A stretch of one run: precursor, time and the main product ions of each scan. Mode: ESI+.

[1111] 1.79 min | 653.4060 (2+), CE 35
| m/z | rel. int. |
|---|---|
| 121.065 | 19 |
| 133.086 | 46 |
| 147.080 | 25 |
| 173.460 | 100 |
| 177.112 | 16 |
| 221.138 | 22 |
| 225.127 | 57 |
| 373.218 | 24 |
| 1184.715 | 61 |
| 1185.716 | 18 |

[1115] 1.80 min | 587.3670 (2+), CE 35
| m/z | rel. int. |
|---|---|
| 121.065 | 23 |
| 133.086 | 46 |
| 147.080 | 20 |
| 173.462 | 41 |
| 177.112 | 21 |
| 225.127 | 36 |
| 269.154 | 13 |
| 1035.609 | 19 |
| 1052.636 | 100 |
| 1053.637 | 26 |

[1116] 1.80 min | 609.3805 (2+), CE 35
| m/z | rel. int. |
|---|---|
| 121.065 | 15 |
| 133.086 | 43 |
| 147.080 | 21 |
| 173.462 | 51 |
| 177.112 | 26 |
| 225.127 | 38 |
| 373.217 | 16 |
| 1079.636 | 22 |
| 1096.662 | 100 |
| 1097.666 | 27 |

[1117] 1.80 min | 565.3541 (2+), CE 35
| m/z | rel. int. |
|---|---|
| 121.065 | 22 |
| 133.086 | 48 |
| 147.080 | 29 |
| 173.455 | 13 |
| 173.465 | 26 |
| 177.112 | 13 |
| 225.127 | 42 |
| 991.583 | 18 |
| 1008.610 | 100 |
| 1009.614 | 20 |

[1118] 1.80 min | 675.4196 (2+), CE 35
| m/z | rel. int. |
|---|---|
| 121.065 | 36 |
| 133.086 | 100 |
| 147.080 | 46 |
| 173.465 | 40 |
| 177.112 | 46 |
| 221.139 | 32 |
| 225.127 | 71 |
| 227.201 | 37 |
| 373.217 | 34 |
| 1228.740 | 98 |

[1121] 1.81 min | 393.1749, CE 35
| m/z | rel. int. |
|---|---|
| 70.065 | 100 |
| 76.060 | 50 |
| 110.878 | 46 |
| 213.751 | 45 |
| 289.187 | 46 |
| 326.400 | 61 |
| 375.202 | 52 |

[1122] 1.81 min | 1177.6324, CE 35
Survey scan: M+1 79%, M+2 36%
| m/z | rel. int. |
|---|---|
| 130.846 | 2 |
| 130.851 | 2 |
| 166.210 | 2 |
| 182.104 | 2 |
| 217.823 | 2 |
| 277.862 | 2 |
| 296.360 | 2 |
| 322.099 | 3 |
| 668.009 | 3 |
| 1177.627 | 100 |

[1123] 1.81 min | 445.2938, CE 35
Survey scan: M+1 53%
| m/z | rel. int. |
|---|---|
| 70.065 | 29 |
| 86.096 | 18 |
| 123.108 | 15 |
| 128.071 | 20 |
| 129.102 | 17 |
| 151.846 | 14 |
| 199.144 | 16 |
| 250.866 | 17 |
| 373.219 | 14 |
| 445.294 | 100 |

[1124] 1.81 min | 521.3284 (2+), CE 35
| m/z | rel. int. |
|---|---|
| 105.070 | 100 |
| 121.065 | 6 |
| 133.086 | 14 |
| 147.080 | 8 |
| 177.112 | 5 |
| 225.127 | 9 |
| 269.153 | 5 |
| 903.532 | 8 |
| 920.557 | 35 |
| 921.560 | 7 |

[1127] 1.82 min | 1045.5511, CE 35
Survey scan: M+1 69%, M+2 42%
| m/z | rel. int. |
|---|---|
| 152.176 | 1 |
| 162.089 | 1 |
| 183.954 | 1 |
| 292.845 | 1 |
| 295.178 | 1 |
| 408.096 | 1 |
| 620.320 | 1 |
| 713.494 | 1 |
| 989.603 | 1 |
| 1045.549 | 100 |

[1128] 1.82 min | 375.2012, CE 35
| m/z | rel. int. |
|---|---|
| 70.065 | 38 |
| 72.081 | 32 |
| 91.054 | 21 |
| 129.102 | 32 |
| 164.921 | 25 |
| 277.340 | 23 |
| 375.205 | 100 |

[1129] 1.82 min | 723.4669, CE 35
| m/z | rel. int. |
|---|---|
| 89.060 | 3 |
| 125.015 | 2 |
| 131.020 | 2 |
| 551.540 | 2 |
| 723.471 | 100 |

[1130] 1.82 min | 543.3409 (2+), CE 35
| m/z | rel. int. |
|---|---|
| 105.070 | 100 |
| 121.065 | 6 |
| 133.086 | 13 |
| 147.080 | 5 |
| 173.461 | 10 |
| 177.112 | 6 |
| 225.128 | 11 |
| 947.557 | 8 |
| 964.584 | 43 |
| 965.588 | 7 |

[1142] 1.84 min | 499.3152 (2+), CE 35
| m/z | rel. int. |
|---|---|
| 105.070 | 100 |
| 121.065 | 7 |
| 133.086 | 15 |
| 147.080 | 6 |
| 173.460 | 9 |
| 177.112 | 6 |
| 225.128 | 11 |
| 859.505 | 8 |
| 876.531 | 32 |
| 877.535 | 7 |

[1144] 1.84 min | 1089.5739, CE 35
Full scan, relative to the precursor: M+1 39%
| m/z | rel. int. |
|---|---|
| 121.063 | 2 |
| 121.067 | 2 |
| 198.034 | 1 |
| 217.087 | 1 |
| 338.929 | 1 |
| 938.210 | 1 |
| 983.641 | 2 |
| 986.252 | 2 |
| 1089.575 | 100 |

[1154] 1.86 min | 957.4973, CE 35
| m/z | rel. int. |
|---|---|
| 108.022 | 58 |
| 122.011 | 57 |
| 129.871 | 61 |
| 243.308 | 72 |
| 404.838 | 93 |
| 458.926 | 95 |
| 467.387 | 93 |
| 604.830 | 93 |
| 622.553 | 100 |

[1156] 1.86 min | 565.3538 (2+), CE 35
| m/z | rel. int. |
|---|---|
| 121.065 | 17 |
| 133.086 | 40 |
| 147.080 | 18 |
| 173.462 | 45 |
| 177.112 | 14 |
| 225.127 | 25 |
| 904.547 | 15 |
| 991.582 | 21 |
| 1008.609 | 100 |
| 1009.613 | 22 |

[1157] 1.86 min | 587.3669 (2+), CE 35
| m/z | rel. int. |
|---|---|
| 121.065 | 14 |
| 133.086 | 41 |
| 147.080 | 27 |
| 173.459 | 62 |
| 177.112 | 23 |
| 225.128 | 37 |
| 269.154 | 14 |
| 948.576 | 14 |
| 1052.636 | 100 |
| 1053.639 | 21 |

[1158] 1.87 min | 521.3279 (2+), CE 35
| m/z | rel. int. |
|---|---|
| 105.070 | 100 |
| 133.086 | 11 |
| 147.080 | 6 |
| 173.461 | 14 |
| 177.112 | 5 |
| 225.128 | 10 |
| 269.154 | 4 |
| 903.532 | 8 |
| 920.557 | 33 |
| 921.561 | 9 |

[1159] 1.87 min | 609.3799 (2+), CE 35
| m/z | rel. int. |
|---|---|
| 121.065 | 24 |
| 133.086 | 51 |
| 147.081 | 21 |
| 173.456 | 52 |
| 173.465 | 69 |
| 177.112 | 18 |
| 225.128 | 41 |
| 269.155 | 17 |
| 1079.630 | 20 |
| 1096.661 | 100 |

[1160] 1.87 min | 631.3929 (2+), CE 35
| m/z | rel. int. |
|---|---|
| 121.065 | 26 |
| 133.086 | 66 |
| 147.080 | 24 |
| 147.356 | 21 |
| 173.462 | 59 |
| 177.112 | 23 |
| 225.128 | 44 |
| 227.201 | 19 |
| 373.217 | 22 |
| 1140.688 | 100 |

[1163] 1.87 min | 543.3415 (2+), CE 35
| m/z | rel. int. |
|---|---|
| 105.070 | 100 |
| 121.065 | 6 |
| 133.086 | 12 |
| 147.080 | 6 |
| 173.464 | 9 |
| 177.112 | 5 |
| 225.127 | 10 |
| 947.558 | 6 |
| 964.585 | 33 |
| 965.589 | 8 |

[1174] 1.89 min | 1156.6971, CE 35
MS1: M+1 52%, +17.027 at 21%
| m/z | rel. int. |
|---|---|
| 133.086 | 54 |
| 147.080 | 39 |
| 177.111 | 27 |
| 196.899 | 27 |
| 225.128 | 100 |
| 258.980 | 32 |
| 373.218 | 29 |
| 694.537 | 30 |
| 872.215 | 28 |
| 1156.686 | 81 |

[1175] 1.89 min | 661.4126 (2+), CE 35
| m/z | rel. int. |
|---|---|
| 133.086 | 48 |
| 173.456 | 65 |
| 173.466 | 47 |
| 177.112 | 18 |
| 225.128 | 30 |
| 251.143 | 38 |
| 329.191 | 41 |
| 1096.661 | 36 |
| 1200.723 | 100 |
| 1201.726 | 24 |

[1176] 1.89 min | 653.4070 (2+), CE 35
| m/z | rel. int. |
|---|---|
| 133.086 | 57 |
| 147.081 | 22 |
| 147.340 | 18 |
| 147.350 | 27 |
| 147.361 | 42 |
| 147.369 | 17 |
| 173.460 | 100 |
| 225.128 | 47 |
| 227.201 | 47 |
| 1184.710 | 65 |

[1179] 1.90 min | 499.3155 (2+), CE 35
| m/z | rel. int. |
|---|---|
| 105.070 | 100 |
| 121.065 | 5 |
| 133.086 | 9 |
| 147.081 | 7 |
| 173.464 | 14 |
| 225.128 | 11 |
| 859.504 | 7 |
| 876.531 | 26 |
| 877.534 | 7 |

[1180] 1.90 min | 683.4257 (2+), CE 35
| m/z | rel. int. |
|---|---|
| 133.086 | 45 |
| 173.460 | 100 |
| 177.113 | 14 |
| 225.127 | 17 |
| 251.143 | 39 |
| 329.190 | 20 |
| 1140.688 | 23 |
| 1141.689 | 21 |
| 1244.750 | 42 |
| 1245.755 | 41 |

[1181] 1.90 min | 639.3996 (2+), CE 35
| m/z | rel. int. |
|---|---|
| 133.086 | 33 |
| 173.457 | 38 |
| 177.112 | 15 |
| 225.127 | 23 |
| 251.143 | 20 |
| 329.190 | 21 |
| 1052.636 | 33 |
| 1139.674 | 16 |
| 1156.699 | 100 |
| 1157.699 | 24 |

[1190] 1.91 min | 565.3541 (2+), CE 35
| m/z | rel. int. |
|---|---|
| 121.065 | 16 |
| 133.086 | 42 |
| 173.457 | 35 |
| 173.467 | 15 |
| 177.112 | 13 |
| 225.127 | 25 |
| 269.154 | 14 |
| 991.586 | 19 |
| 1008.610 | 100 |
| 1009.615 | 18 |

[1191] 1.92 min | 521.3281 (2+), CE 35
| m/z | rel. int. |
|---|---|
| 105.070 | 100 |
| 121.065 | 5 |
| 133.086 | 14 |
| 173.460 | 18 |
| 177.112 | 7 |
| 225.128 | 10 |
| 269.154 | 8 |
| 903.533 | 9 |
| 920.557 | 42 |
| 921.559 | 9 |

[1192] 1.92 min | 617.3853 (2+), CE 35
| m/z | rel. int. |
|---|---|
| 133.086 | 38 |
| 173.457 | 36 |
| 177.112 | 14 |
| 225.128 | 22 |
| 251.143 | 29 |
| 329.190 | 16 |
| 1008.609 | 41 |
| 1095.646 | 19 |
| 1112.673 | 100 |
| 1113.676 | 29 |

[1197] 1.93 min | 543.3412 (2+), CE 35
| m/z | rel. int. |
|---|---|
| 105.070 | 100 |
| 121.065 | 7 |
| 133.086 | 13 |
| 147.080 | 6 |
| 147.357 | 7 |
| 173.462 | 18 |
| 225.128 | 9 |
| 860.516 | 5 |
| 947.557 | 7 |
| 964.584 | 36 |

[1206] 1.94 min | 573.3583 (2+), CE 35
| m/z | rel. int. |
|---|---|
| 133.086 | 26 |
| 173.460 | 52 |
| 177.112 | 10 |
| 225.127 | 20 |
| 251.143 | 22 |
| 329.189 | 12 |
| 920.557 | 21 |
| 1007.592 | 19 |
| 1024.620 | 100 |
| 1025.623 | 22 |

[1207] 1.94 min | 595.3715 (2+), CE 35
| m/z | rel. int. |
|---|---|
| 133.086 | 31 |
| 173.459 | 50 |
| 177.112 | 14 |
| 225.127 | 29 |
| 251.143 | 37 |
| 373.218 | 14 |
| 964.585 | 16 |
| 1051.619 | 19 |
| 1068.645 | 100 |
| 1069.645 | 28 |

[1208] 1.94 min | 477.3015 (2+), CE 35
| m/z | rel. int. |
|---|---|
| 105.070 | 100 |
| 133.086 | 18 |
| 147.080 | 10 |
| 173.457 | 17 |
| 173.466 | 9 |
| 225.127 | 7 |
| 357.148 | 9 |
| 389.185 | 8 |
| 815.472 | 8 |
| 832.505 | 26 |

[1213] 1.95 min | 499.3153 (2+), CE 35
| m/z | rel. int. |
|---|---|
| 105.070 | 100 |
| 121.065 | 6 |
| 133.086 | 14 |
| 173.455 | 5 |
| 173.464 | 13 |
| 177.112 | 5 |
| 225.128 | 8 |
| 859.503 | 8 |
| 876.531 | 27 |
| 877.534 | 8 |

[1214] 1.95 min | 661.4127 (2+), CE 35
| m/z | rel. int. |
|---|---|
| 131.085 | 32 |
| 133.086 | 66 |
| 173.464 | 58 |
| 225.127 | 41 |
| 251.143 | 53 |
| 329.190 | 40 |
| 1096.660 | 46 |
| 1097.664 | 29 |
| 1200.723 | 96 |
| 1201.726 | 100 |

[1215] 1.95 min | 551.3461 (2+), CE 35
| m/z | rel. int. |
|---|---|
| 105.070 | 100 |
| 133.086 | 10 |
| 173.461 | 6 |
| 177.112 | 4 |
| 225.127 | 7 |
| 251.143 | 9 |
| 329.190 | 7 |
| 963.568 | 8 |
| 980.594 | 34 |
| 981.597 | 9 |

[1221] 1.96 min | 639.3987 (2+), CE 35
| m/z | rel. int. |
|---|---|
| 133.086 | 46 |
| 147.359 | 20 |
| 173.464 | 36 |
| 177.112 | 24 |
| 225.127 | 32 |
| 251.143 | 38 |
| 329.190 | 35 |
| 1052.636 | 38 |
| 1156.696 | 100 |
| 1157.700 | 96 |

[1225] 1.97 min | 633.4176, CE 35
| m/z | rel. int. |
|---|---|
| 81.916 | 27 |
| 99.090 | 31 |
| 106.026 | 25 |
| 172.181 | 28 |
| 633.418 | 100 |

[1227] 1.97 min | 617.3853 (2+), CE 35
| m/z | rel. int. |
|---|---|
| 133.086 | 31 |
| 147.359 | 23 |
| 173.462 | 46 |
| 225.127 | 22 |
| 251.143 | 19 |
| 329.190 | 19 |
| 1008.611 | 27 |
| 1095.646 | 16 |
| 1112.672 | 100 |
| 1113.675 | 19 |

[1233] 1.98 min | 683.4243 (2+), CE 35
| m/z | rel. int. |
|---|---|
| 133.086 | 58 |
| 147.352 | 26 |
| 147.362 | 52 |
| 173.455 | 38 |
| 173.465 | 70 |
| 177.113 | 25 |
| 251.143 | 38 |
| 371.164 | 100 |
| 1140.688 | 48 |
| 1244.748 | 83 |

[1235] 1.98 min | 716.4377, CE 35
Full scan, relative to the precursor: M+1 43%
| m/z | rel. int. |
|---|---|
| 89.060 | 43 |
| 105.071 | 100 |
| 121.066 | 17 |
| 133.087 | 40 |
| 147.082 | 24 |
| 177.114 | 15 |
| 225.129 | 31 |
| 373.220 | 16 |
| 595.353 | 24 |
| 699.417 | 17 |

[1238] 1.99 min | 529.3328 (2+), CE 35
| m/z | rel. int. |
|---|---|
| 105.070 | 100 |
| 133.086 | 6 |
| 173.459 | 44 |
| 177.112 | 5 |
| 225.127 | 9 |
| 251.143 | 8 |
| 329.190 | 7 |
| 919.538 | 6 |
| 936.567 | 32 |
| 937.567 | 5 |

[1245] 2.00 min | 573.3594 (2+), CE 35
| m/z | rel. int. |
|---|---|
| 133.086 | 29 |
| 147.355 | 17 |
| 173.461 | 41 |
| 225.127 | 20 |
| 251.142 | 18 |
| 329.190 | 16 |
| 920.558 | 20 |
| 1007.595 | 19 |
| 1024.619 | 100 |
| 1025.624 | 17 |

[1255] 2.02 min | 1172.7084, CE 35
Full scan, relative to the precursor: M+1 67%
| m/z | rel. int. |
|---|---|
| 133.086 | 66 |
| 203.890 | 28 |
| 225.127 | 33 |
| 231.079 | 29 |
| 251.143 | 31 |
| 285.777 | 28 |
| 323.299 | 27 |
| 329.189 | 68 |
| 751.950 | 29 |
| 1172.704 | 100 |

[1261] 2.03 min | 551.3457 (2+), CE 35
| m/z | rel. int. |
|---|---|
| 105.070 | 100 |
| 133.086 | 13 |
| 173.458 | 13 |
| 225.128 | 7 |
| 251.143 | 9 |
| 329.190 | 6 |
| 876.532 | 4 |
| 963.563 | 7 |
| 980.593 | 39 |
| 981.596 | 7 |

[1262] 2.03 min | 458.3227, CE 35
| m/z | rel. int. |
|---|---|
| 71.085 | 99 |
| 71.088 | 31 |
| 85.101 | 47 |
| 89.060 | 100 |
| 112.883 | 33 |
| 121.065 | 60 |
| 133.086 | 94 |
| 155.168 | 38 |
| 162.901 | 31 |
| 391.200 | 34 |

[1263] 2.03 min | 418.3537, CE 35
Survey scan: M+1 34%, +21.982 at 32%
| m/z | rel. int. |
|---|---|
| 95.086 | 100 |
| 137.987 | 94 |
| 245.085 | 76 |
| 256.173 | 88 |
| 353.216 | 75 |
| 359.924 | 83 |

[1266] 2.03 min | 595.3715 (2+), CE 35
| m/z | rel. int. |
|---|---|
| 133.086 | 27 |
| 173.458 | 100 |
| 173.467 | 25 |
| 225.127 | 27 |
| 329.190 | 26 |
| 483.808 | 14 |
| 964.583 | 25 |
| 1068.644 | 77 |
| 1069.651 | 25 |
| 1131.587 | 17 |

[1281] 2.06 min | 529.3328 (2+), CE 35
| m/z | rel. int. |
|---|---|
| 105.070 | 100 |
| 133.086 | 15 |
| 173.456 | 6 |
| 173.465 | 9 |
| 177.112 | 6 |
| 225.127 | 7 |
| 251.143 | 6 |
| 919.537 | 8 |
| 936.568 | 27 |
| 937.573 | 7 |

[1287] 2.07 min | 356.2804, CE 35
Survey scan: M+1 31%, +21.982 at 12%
| m/z | rel. int. |
|---|---|
| 64.010 | 44 |
| 121.065 | 68 |
| 227.128 | 100 |
| 296.197 | 46 |
| 356.284 | 55 |

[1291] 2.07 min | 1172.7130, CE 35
| m/z | rel. int. |
|---|---|
| 110.075 | 46 |
| 120.943 | 60 |
| 126.835 | 66 |
| 292.094 | 85 |
| 398.292 | 71 |
| 504.281 | 70 |
| 543.696 | 76 |
| 845.457 | 100 |

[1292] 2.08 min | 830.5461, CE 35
| m/z | rel. int. |
|---|---|
| 98.108 | 11 |
| 186.222 | 18 |
| 189.137 | 20 |
| 198.213 | 22 |
| 227.201 | 100 |
| 256.922 | 20 |
| 311.295 | 26 |
| 358.136 | 20 |
| 478.354 | 22 |
| 585.436 | 23 |

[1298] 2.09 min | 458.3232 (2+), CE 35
| m/z | rel. int. |
|---|---|
| 121.065 | 28 |
| 133.086 | 36 |
| 165.091 | 15 |
| 173.454 | 29 |
| 173.463 | 100 |
| 177.112 | 19 |
| 329.162 | 18 |
| 458.317 | 25 |
| 755.446 | 16 |
| 772.470 | 32 |

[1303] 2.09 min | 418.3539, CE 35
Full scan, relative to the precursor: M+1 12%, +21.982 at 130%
| m/z | rel. int. |
|---|---|
| 80.102 | 90 |
| 87.044 | 85 |
| 95.086 | 100 |
| 108.149 | 80 |
| 245.227 | 75 |
| 315.219 | 73 |
| 356.020 | 89 |
| 378.396 | 78 |
| 389.910 | 82 |
| 406.716 | 72 |

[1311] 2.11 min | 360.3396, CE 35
| m/z | rel. int. |
|---|---|
| 105.033 | 16 |
| 163.075 | 41 |
| 184.205 | 14 |
| 324.363 | 100 |
| 347.143 | 11 |
| 360.340 | 91 |

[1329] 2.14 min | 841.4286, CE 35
| m/z | rel. int. |
|---|---|
| 133.086 | 7 |
| 223.269 | 6 |
| 265.889 | 5 |
| 349.360 | 5 |
| 357.083 | 6 |
| 363.310 | 6 |
| 375.007 | 6 |
| 459.692 | 6 |
| 668.715 | 7 |
| 841.430 | 100 |

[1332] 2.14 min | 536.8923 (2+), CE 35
| m/z | rel. int. |
|---|---|
| 133.086 | 57 |
| 173.461 | 100 |
| 177.112 | 27 |
| 221.138 | 12 |
| 323.105 | 18 |
| 379.168 | 50 |
| 435.230 | 42 |
| 457.352 | 17 |
| 491.293 | 94 |
| 492.297 | 33 |

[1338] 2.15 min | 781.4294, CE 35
| m/z | rel. int. |
|---|---|
| 93.110 | 3 |
| 111.033 | 3 |
| 135.050 | 4 |
| 139.858 | 4 |
| 149.982 | 4 |
| 151.944 | 4 |
| 243.121 | 5 |
| 279.331 | 5 |
| 654.103 | 5 |
| 781.430 | 100 |

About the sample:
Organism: Homo sapiens
Instrument: Obitrap ID-X Tribrid
Material: tibial bone
Clinical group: deceased body donor
Decomposition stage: Fresh
Time: 2-10 days (fresh, pre-placement)
Method: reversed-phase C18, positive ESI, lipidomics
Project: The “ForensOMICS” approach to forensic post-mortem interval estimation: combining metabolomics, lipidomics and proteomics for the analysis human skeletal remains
